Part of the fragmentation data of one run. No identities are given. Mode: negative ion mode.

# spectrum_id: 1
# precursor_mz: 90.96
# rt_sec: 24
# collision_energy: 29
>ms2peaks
70.96 (1)
90.74 (100)
$$$$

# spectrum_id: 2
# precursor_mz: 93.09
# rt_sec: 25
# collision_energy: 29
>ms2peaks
72.99 (1)
73.92 (1)
92.82 (100)
$$$$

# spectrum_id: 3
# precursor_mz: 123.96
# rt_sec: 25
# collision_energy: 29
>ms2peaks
59.74 (3)
61.80 (100)
79.58 (76)
103.79 (3)
104.97 (13)
105.83 (2)
123.88 (44)
$$$$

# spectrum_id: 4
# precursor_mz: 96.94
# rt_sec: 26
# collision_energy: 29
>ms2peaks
52.72 (4)
96.68 (100)
$$$$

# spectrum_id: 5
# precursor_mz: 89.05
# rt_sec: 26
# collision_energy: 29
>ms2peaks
87.88 (8)
88.76 (100)
$$$$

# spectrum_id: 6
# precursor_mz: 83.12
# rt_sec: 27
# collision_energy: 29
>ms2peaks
82.84 (100)
$$$$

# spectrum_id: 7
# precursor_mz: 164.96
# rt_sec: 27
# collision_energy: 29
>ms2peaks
59.82 (6)
72.68 (7)
73.79 (16)
74.84 (19)
75.72 (9)
83.65 (6)
100.88 (15)
101.90 (100)
102.83 (16)
103.98 (6)
119.04 (6)
119.88 (6)
120.97 (81)
132.77 (26)
134.93 (13)
135.79 (21)
136.84 (91)
146.18 (11)
146.96 (15)
148.86 (79)
149.87 (8)
165.06 (54)
$$$$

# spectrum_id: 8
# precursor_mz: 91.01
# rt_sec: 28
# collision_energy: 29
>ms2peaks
89.94 (11)
90.75 (100)
$$$$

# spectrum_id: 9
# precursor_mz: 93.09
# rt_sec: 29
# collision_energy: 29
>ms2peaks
91.96 (4)
92.89 (100)
$$$$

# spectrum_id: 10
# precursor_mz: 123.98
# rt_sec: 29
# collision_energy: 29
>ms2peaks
61.71 (100)
79.06 (19)
79.78 (43)
91.73 (6)
94.76 (3)
103.82 (4)
104.88 (6)
105.69 (3)
123.86 (47)
$$$$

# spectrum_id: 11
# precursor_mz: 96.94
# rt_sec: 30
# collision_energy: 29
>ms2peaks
52.87 (3)
96.66 (100)
$$$$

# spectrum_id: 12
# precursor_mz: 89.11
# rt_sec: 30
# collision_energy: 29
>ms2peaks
87.88 (7)
88.76 (100)
$$$$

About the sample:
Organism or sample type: Nicotiana tabacum
Sample: material: leaf; strain: White Burley; method: LC-MS negative ion mode, Thermo LTQ
Project: M-CMV infected Nicotiana tabacum
